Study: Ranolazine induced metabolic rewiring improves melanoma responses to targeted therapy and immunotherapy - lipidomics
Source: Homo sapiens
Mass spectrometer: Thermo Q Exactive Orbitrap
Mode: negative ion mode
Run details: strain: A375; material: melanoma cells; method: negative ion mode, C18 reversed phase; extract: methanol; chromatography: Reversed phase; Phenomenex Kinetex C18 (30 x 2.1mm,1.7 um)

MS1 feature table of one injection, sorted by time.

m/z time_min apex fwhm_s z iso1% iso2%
219.9774 2.31 1.1e4 7 - - -
489.2772 2.32 4.5e4 3 - - -
568.3628 2.32 3.3e4 5 1 51 -
585.3645 2.32 1.9e4 6 - - -
461.3495 2.32 1.9e4 3 - - -
385.2600 2.32 1.6e4 55 - - -
345.1922 2.32 1.5e4 20 - - -
481.2998 2.32 6.0e4 4 1 31 -
443.3019 2.32 4.8e4 8 1 33 -
459.3335 2.32 3.7e4 4 - - -
480.3461 2.32 2.0e4 4 - - -
253.1448 2.32 1.6e4 43 - - -
148.0758 2.32 1.6e4 19 - - -
261.1346 2.33 1.7e5 4 1 13 -
412.3433 2.33 5.0e4 3 - - -
255.2469 2.33 2.3e4 9 - - -
137.0597 2.33 1.5e4 58 - - -
231.1237 2.33 1.2e4 4 - - -
323.2595 2.34 8.6e4 5 1 25 -
370.3050 2.34 1.8e4 14 - - -
423.3486 2.34 1.3e4 4 - - -
285.0983 2.34 1.3e4 12 - - -
277.2175 2.34 1.6e5 5 1 20 -
309.2052 2.34 8.3e4 4 1 23 -
247.1187 2.34 6.3e4 4 - - -
240.0585 2.34 2.1e4 3 - - -
295.1900 2.34 1.6e4 5 - - -
186.1210 2.34 1.5e4 11 - - -
160.9345 2.34 1.5e4 9 - - -
158.0895 2.34 1.3e4 7 - - -
531.2815 2.34 1.2e4 7 - - -
466.2944 2.35 4.2e4 4 - - -
564.3674 2.35 3.3e4 6 - - -
219.1752 2.36 7.8e4 12 - - -
395.2442 2.36 4.9e4 3 - - -
551.3828 2.36 4.6e4 3 - - -
671.4178 2.36 4.1e4 2 - - -
734.4130 2.36 2.3e4 2 - - -
594.3786 2.36 1.4e4 2 - - -
152.0707 2.36 1.2e4 6 - - -
233.1029 2.37 2.9e4 5 - - -
463.2912 2.37 2.1e4 15 - - -
437.3274 2.37 2.0e4 9 - - -
253.1448 2.37 1.9e4 7 - - -
349.2750 2.37 1.6e4 3 - - -
181.0863 2.37 1.5e4 77 - - -
401.2185 2.38 2.7e4 26 - - -
339.2544 2.38 1.6e4 3 - - -
151.0755 2.38 1.5e4 32 - - -
415.3070 2.38 1.3e4 6 - - -
169.0498 2.38 1.2e4 2 - - -
457.3177 2.39 1.0e5 4 1 26 -
462.2996 2.39 1.5e5 3 1 25 -
543.2978 2.39 5.6e4 4 1 38 -
387.2755 2.39 4.0e4 13 - - -
708.4463 2.39 2.1e4 4 - - -
265.2175 2.39 1.9e4 8 - - -
219.0872 2.39 1.6e4 3 - - -
223.1339 2.39 1.5e4 11 - - -
325.0789 2.40 3.4e4 6 - - -
328.2575 2.40 2.5e4 7 - - -
461.2915 2.40 1.8e4 2 - - -
501.3656 2.40 1.8e4 2 - - -
438.3697 2.40 1.4e4 2 - - -
492.3102 2.40 1.3e4 2 - - -
311.2596 2.41 1.0e5 21 - - -
498.3905 2.41 1.7e4 3 - - -
294.1350 2.42 2.2e4 4 - - -
290.1696 2.42 1.5e4 3 - - -
143.9904 2.42 1.3e4 6 - - -
427.1976 2.42 1.2e4 3 - - -
413.2913 2.42 3.5e4 14 - - -
283.2436 2.42 2.9e4 3 - - -
168.9886 2.42 2.2e4 78 - - -
438.2950 2.42 2.2e4 2 - - -
613.3970 2.42 2.2e4 9 - - -
251.0598 2.42 1.7e4 6 - - -
381.3015 2.42 1.7e4 5 - - -
209.1544 2.42 1.3e4 5 - - -
243.9530 2.43 7.0e4 48 - - -
325.1660 2.43 1.8e4 8 - - -
227.2128 2.43 1.7e4 2 - - -
312.2629 2.44 2.3e4 22 - - -
508.3403 2.44 1.9e4 3 - - -
423.3484 2.44 1.2e4 5 - - -
183.0657 2.45 1.6e4 9 - - -
228.9790 2.45 1.5e4 8 - - -
494.3622 2.45 1.2e5 4 1 32 -
200.8584 2.45 8.1e4 77 - - -
220.9957 2.45 1.3e4 9 - - -
450.2989 2.46 5.7e4 12 - - -
383.3165 2.46 5.6e4 12 1 30 -
355.2493 2.46 1.7e4 6 - - -
399.2754 2.46 1.6e4 7 - - -
218.8761 2.47 3.7e4 38 - - -
420.3252 2.47 1.6e4 2 - - -
171.5828 2.47 4.1e4 2 - - -
258.9008 2.47 2.5e4 41 - - -
219.8751 2.48 4.0e4 43 - - -
329.2885 2.48 3.2e4 10 - - -
385.2363 2.49 9.5e4 10 - - -
171.8845 2.49 7.7e4 54 - - -
564.3445 2.49 7.5e4 8 - - -
209.9487 2.49 7.0e4 17 - - -
136.0757 2.49 3.6e4 30 - - -
225.9264 2.49 2.7e4 17 - - -
566.3831 2.50 1.4e5 3 - - -
361.2357 2.50 5.9e4 4 - - -
216.8800 2.50 5.8e4 42 - - -
291.2330 2.50 5.3e4 3 - - -
153.1023 2.50 3.3e4 4 - - -
419.2294 2.50 3.2e4 3 - - -
425.1848 2.50 2.9e4 3 - - -
185.9106 2.50 2.7e4 21 - - -
170.1177 2.50 2.4e4 8 - - -
173.8816 2.50 2.4e4 46 - - -
148.0757 2.50 2.0e4 9 - - -
609.5105 2.51 1.6e5 5 1 37 -
429.1072 2.51 9.2e4 9 - - -
655.4221 2.51 8.2e4 4 - - -
257.1760 2.51 5.9e4 34 - - -
158.1258 2.51 4.5e4 129 - - -
166.9928 2.51 3.6e4 4 - - -
209.1542 2.51 2.6e4 3 - - -
425.3277 2.52 9.1e4 12 - - -
633.5101 2.52 7.5e4 8 - - -
409.3318 2.52 7.3e4 10 - - -
327.2181 2.52 7.2e4 9 - - -
439.3430 2.52 6.9e4 7 - - -
371.2083 2.52 6.2e4 5 - - -
525.2490 2.52 6.0e4 31 - - -
255.0874 2.52 6.0e4 30 - - -
441.3229 2.52 5.5e4 9 - - -
429.2492 2.52 5.0e4 6 - - -
489.2704 2.52 5.0e4 3 - - -
299.2228 2.52 4.7e4 7 - - -
439.3073 2.52 4.4e4 4 - - -
351.2912 2.52 4.1e4 7 - - -
341.1612 2.52 4.1e4 6 - - -
172.1052 2.52 3.4e4 12 - - -
281.1399 2.52 3.4e4 8 - - -
145.0860 2.52 3.2e4 49 - - -
201.1492 2.52 2.3e4 5 - - -
597.5098 2.54 1.6e5 4 1 35 -
392.2657 2.54 1.5e5 4 - - -
327.2910 2.54 1.3e5 5 - - -
389.0800 2.54 1.2e5 4 - - -
445.2094 2.54 1.1e5 3 - - -
752.5112 2.54 9.9e4 4 - - -
309.1738 2.54 9.2e4 3 - - -
297.1530 2.54 8.9e4 3 - - -
446.2089 2.54 8.6e4 3 - - -
481.4270 2.54 7.3e4 10 - - -
202.9868 2.54 7.2e4 6 - - -
372.2759 2.54 7.2e4 9 - - -
355.3222 2.54 6.9e4 8 - - -
349.2762 2.54 6.6e4 3 - - -
433.3323 2.54 6.4e4 9 - - -
141.0523 2.54 6.4e4 6 - - -
411.2525 2.54 6.3e4 4 - - -
383.3537 2.54 6.1e4 27 - - -
379.3225 2.54 5.8e4 9 - - -
235.9788 2.54 5.4e4 21 - - -
217.0391 2.54 5.4e4 7 - - -
197.0814 2.54 5.0e4 10 - - -
214.1524 2.54 4.7e4 6 - - -
529.4482 2.54 4.5e4 5 - - -
505.1505 2.54 4.5e4 3 - - -
501.1514 2.54 4.2e4 3 - - -
751.5140 2.54 4.0e4 3 - - -
411.2386 2.54 3.9e4 5 - - -
481.3900 2.54 3.8e4 5 - - -
355.2134 2.54 3.7e4 12 - - -
469.3529 2.54 3.6e4 6 - - -
383.2439 2.54 3.4e4 4 - - -
283.1667 2.54 3.2e4 6 - - -
128.0340 2.54 2.0e4 5 - - -
473.2820 2.54 1.2e5 4 - - -
227.0924 2.54 7.8e4 10 - - -
395.3530 2.54 7.0e4 11 - - -
297.0474 2.54 6.9e4 9 - - -
451.3794 2.54 6.4e4 17 - - -
293.1789 2.54 6.3e4 4 - - -
299.1138 2.54 5.9e4 25 - - -
173.0810 2.54 5.8e4 27 - - -
483.3692 2.54 4.9e4 14 - - -
353.1989 2.54 4.5e4 10 - - -
303.1450 2.54 4.4e4 6 - - -
413.2545 2.54 4.2e4 5 - - -
525.4163 2.54 4.2e4 4 - - -
285.0984 2.54 4.0e4 7 - - -
271.9403 2.54 3.9e4 3 - - -
349.2354 2.54 3.7e4 2 - - -
224.0273 2.55 1.2e5 3 - - -
335.2209 2.55 7.6e4 4 - - -
225.0249 2.55 7.0e4 3 - - -
511.4370 2.55 6.7e4 6 - - -
471.3329 2.55 6.2e4 16 - - -
197.1541 2.55 5.2e4 32 - - -
275.1139 2.55 5.1e4 4 - - -
437.3642 2.55 4.7e4 8 - - -
259.0821 2.55 4.5e4 6 - - -
413.3269 2.55 4.5e4 5 - - -
171.0654 2.55 4.4e4 7 - - -
231.1236 2.55 4.4e4 6 - - -
341.1090 2.55 3.9e4 7 - - -
363.2024 2.55 3.9e4 5 - - -
229.0717 2.55 3.8e4 10 - - -
306.2009 2.55 3.8e4 23 - - -
261.0980 2.55 3.2e4 7 - - -
160.9729 2.56 1.2e5 27 - - -
473.2394 2.56 6.9e4 11 - - -
241.0562 2.56 4.5e4 3 - - -
269.1394 2.56 4.4e4 15 - - -
411.3109 2.56 4.4e4 12 - - -
211.1698 2.56 4.2e4 6 - - -
253.1806 2.56 4.1e4 7 - - -
305.1605 2.56 3.9e4 4 - - -
146.0237 2.56 3.4e4 11 - - -
401.2187 2.56 3.2e4 3 - - -
189.0396 2.56 2.6e4 3 - - -
499.3645 2.57 9.8e4 5 - - -
153.0910 2.57 4.9e4 19 - - -
329.2335 2.57 4.7e4 25 - - -
251.0599 2.57 4.4e4 5 - - -
385.2955 2.57 4.0e4 7 - - -
197.1178 2.57 3.9e4 11 - - -
413.2180 2.57 3.6e4 6 - - -
194.9052 2.57 3.1e4 4 - - -
454.1948 2.58 1.4e5 11 - - -
540.1696 2.58 8.1e4 8 - - -
475.2554 2.58 5.9e4 17 - - -
427.1986 2.58 5.5e4 17 - - -
283.2727 2.58 4.2e4 6 - - -
628.4129 2.59 7.0e4 2 - - -
229.0253 2.59 6.3e4 5 - - -
353.2694 2.59 4.7e4 4 - - -
266.1516 2.59 4.1e4 8 - - -
495.3693 2.59 3.8e4 5 - - -
192.8556 2.60 1.1e5 11 - - -
144.8652 2.60 1.1e5 11 - - -
615.4583 2.60 1.0e5 3 - - -
413.2210 2.60 8.9e4 6 - - -
213.0765 2.60 8.4e4 28 - - -
355.1583 2.60 6.5e4 3 - - -
455.3750 2.60 6.3e4 11 - - -
266.9265 2.60 5.3e4 2 - - -
517.3020 2.60 5.0e4 5 - - -
405.2236 2.60 4.9e4 5 - - -
303.1087 2.60 4.8e4 10 - - -
492.2084 2.60 4.5e4 4 - - -
497.3848 2.60 4.4e4 9 - - -
515.2858 2.60 4.3e4 3 - - -
453.1983 2.60 4.2e4 4 - - -
160.9785 2.60 4.2e4 20 - - -
183.1384 2.60 4.1e4 35 - - -
211.0971 2.60 3.9e4 18 - - -
271.0828 2.60 3.9e4 4 - - -
253.1449 2.60 3.8e4 5 - - -
313.1920 2.60 1.6e5 5 1 33 -
361.2475 2.60 1.1e5 3 - - -
425.3633 2.60 8.5e4 4 - - -
509.4215 2.60 7.2e4 22 - - -
469.3894 2.60 5.4e4 19 - - -
669.4590 2.60 5.1e4 5 - - -
422.2136 2.60 5.0e4 4 - - -
457.2812 2.60 4.4e4 6 - - -
395.1933 2.60 4.0e4 6 - - -
185.9106 2.60 3.8e4 5 - - -
325.2024 2.60 3.5e4 3 - - -
383.1721 2.60 3.2e4 3 - - -
419.2395 2.61 1.5e5 6 - - -
479.3738 2.61 1.0e5 8 - - -
341.3062 2.61 8.5e4 17 - - -
485.3490 2.61 8.3e4 6 - - -
255.6588 2.61 8.3e4 3 - - -
313.2020 2.61 4.8e4 11 - - -
531.2808 2.61 4.0e4 11 - - -
566.3823 2.61 3.8e4 3 - - -
391.2628 2.61 3.6e4 2 - - -
245.0664 2.61 3.4e4 6 - - -
720.8969 2.62 8.8e4 8 2 82 -
355.2653 2.62 7.8e4 3 - - -
433.1909 2.62 6.1e4 5 - - -
419.2764 2.62 5.9e4 5 - - -
397.3689 2.62 5.9e4 10 - - -
341.2141 2.62 5.8e4 4 - - -
461.2392 2.62 4.5e4 7 - - -
256.1996 2.62 3.6e4 10 - - -
457.3176 2.62 3.3e4 6 - - -
407.2653 2.63 1.2e5 22 - - -
390.2732 2.63 1.1e5 3 - - -
389.5107 2.63 8.7e4 6 - - -
293.2490 2.63 7.1e4 6 - - -
333.1558 2.63 6.3e4 35 - - -
511.4364 2.63 5.0e4 14 - - -
257.2123 2.63 4.9e4 12 - - -
567.4633 2.63 4.7e4 11 - - -
489.2704 2.63 4.3e4 4 - - -
567.4995 2.63 4.1e4 5 - - -
427.3069 2.63 3.6e4 7 - - -
506.2260 2.63 3.4e4 3 - - -
389.0779 2.64 7.2e4 7 - - -
403.1969 2.64 5.9e4 14 - - -
385.2231 2.64 5.6e4 14 - - -
171.0192 2.64 5.5e4 39 - - -
340.2936 2.64 5.1e4 14 - - -
456.1942 2.65 1.6e5 11 - - -
389.2199 2.65 8.0e4 12 - - -
389.3396 2.65 7.7e4 4 - - -
389.5016 2.65 6.5e4 5 - - -
205.6339 2.65 6.3e4 3 - - -
553.4842 2.65 5.9e4 30 - - -
399.0968 2.65 5.7e4 4 - - -
453.3583 2.65 5.6e4 13 - - -
238.9684 2.65 4.6e4 2 - - -
477.2700 2.65 4.1e4 7 - - -
523.4367 2.65 3.9e4 4 - - -
325.1299 2.65 3.7e4 5 - - -
369.2644 2.65 3.6e4 6 - - -
366.2268 2.65 8.7e4 2 - - -
329.1248 2.65 4.9e4 12 - - -
539.4321 2.65 4.9e4 6 - - -
399.2758 2.65 4.9e4 7 - - -
145.0496 2.65 4.7e4 16 - - -
447.2236 2.65 4.6e4 3 - - -
255.1602 2.65 4.2e4 8 - - -
413.3271 2.65 4.0e4 4 - - -
457.2089 2.65 4.0e4 4 - - -
172.1051 2.65 3.9e4 5 - - -
435.2241 2.65 3.5e4 3 - - -
194.9053 2.65 3.4e4 3 - - -
494.2242 2.65 3.3e4 4 - - -
217.0392 2.66 4.8e4 3 - - -
369.1916 2.66 4.5e4 10 - - -
225.9262 2.66 3.2e4 3 - - -
567.3536 2.67 4.8e4 4 - - -
963.5845 2.67 4.6e4 3 - - -
250.1447 2.67 4.5e4 14 - - -
169.1223 2.67 3.4e4 9 - - -
467.2866 2.68 1.3e5 21 1 31 -
198.9037 2.68 6.8e4 5 - - -
468.2393 2.68 6.1e4 3 - - -
1326.7539 2.68 4.6e4 2 - - -
161.9126 2.68 3.7e4 4 - - -
493.2654 2.68 2.9e4 3 - - -
190.8586 2.69 1.4e5 11 - - -
217.8777 2.69 1.2e5 9 - - -
244.8971 2.69 1.2e5 6 - - -
381.2292 2.69 1.0e5 5 - - -
469.2452 2.69 7.9e4 4 - - -
421.3694 2.69 5.1e4 8 - - -
219.8751 2.69 4.7e4 4 - - -
375.2940 2.69 4.0e4 2 - - -
319.2644 2.69 1.2e5 2 - - -
355.0891 2.69 9.7e4 6 - - -
415.3216 2.69 7.2e4 4 - - -
255.2780 2.69 6.9e4 4 - - -
216.8799 2.69 6.6e4 19 - - -
245.1393 2.69 4.6e4 19 - - -
172.1415 2.69 4.6e4 9 - - -
408.2675 2.69 4.4e4 9 - - -
462.2570 2.69 4.3e4 2 - - -
200.8584 2.69 4.1e4 3 - - -
495.4056 2.69 3.6e4 3 - - -
136.0756 2.69 3.4e4 4 - - -
477.3580 2.70 1.0e5 3 - - -
209.9487 2.70 9.2e4 5 - - -
146.8623 2.70 7.6e4 12 - - -
367.3220 2.70 6.8e4 16 - - -
1123.6751 2.70 6.5e4 7 - - -
135.0439 2.70 4.6e4 3 - - -
413.1821 2.70 3.8e4 6 - - -
255.2587 2.70 3.4e4 4 - - -
627.3547 2.71 1.5e5 4 - - -
467.4107 2.71 4.7e4 4 - - -
253.1448 2.71 3.9e4 6 - - -
297.0473 2.72 1.2e5 4 - - -
917.4795 2.72 1.2e5 3 2 81 -
417.0868 2.72 9.6e4 6 - - -
400.3069 2.72 7.9e4 10 - - -
165.8365 2.72 7.4e4 15 - - -
187.0605 2.72 6.4e4 19 - - -
493.4273 2.72 5.1e4 12 - - -
299.2229 2.72 4.8e4 7 - - -
515.2858 2.72 4.6e4 8 - - -
195.1021 2.72 4.5e4 5 - - -
443.2644 2.72 4.4e4 7 - - -
209.1543 2.72 2.4e4 5 - - -
695.5645 2.73 1.6e5 4 1 36 -
722.5996 2.73 1.4e5 2 - - -
443.2434 2.73 1.2e5 5 - - -
808.5749 2.73 1.1e5 2 - - -
535.1808 2.73 1.0e5 3 - - -
418.2879 2.73 9.1e4 4 - - -
437.4002 2.73 8.2e4 6 - - -
243.0874 2.73 8.2e4 5 - - -
477.2495 2.73 7.7e4 36 - - -
771.5214 2.73 7.6e4 2 - - -
139.0059 2.73 7.5e4 11 - - -
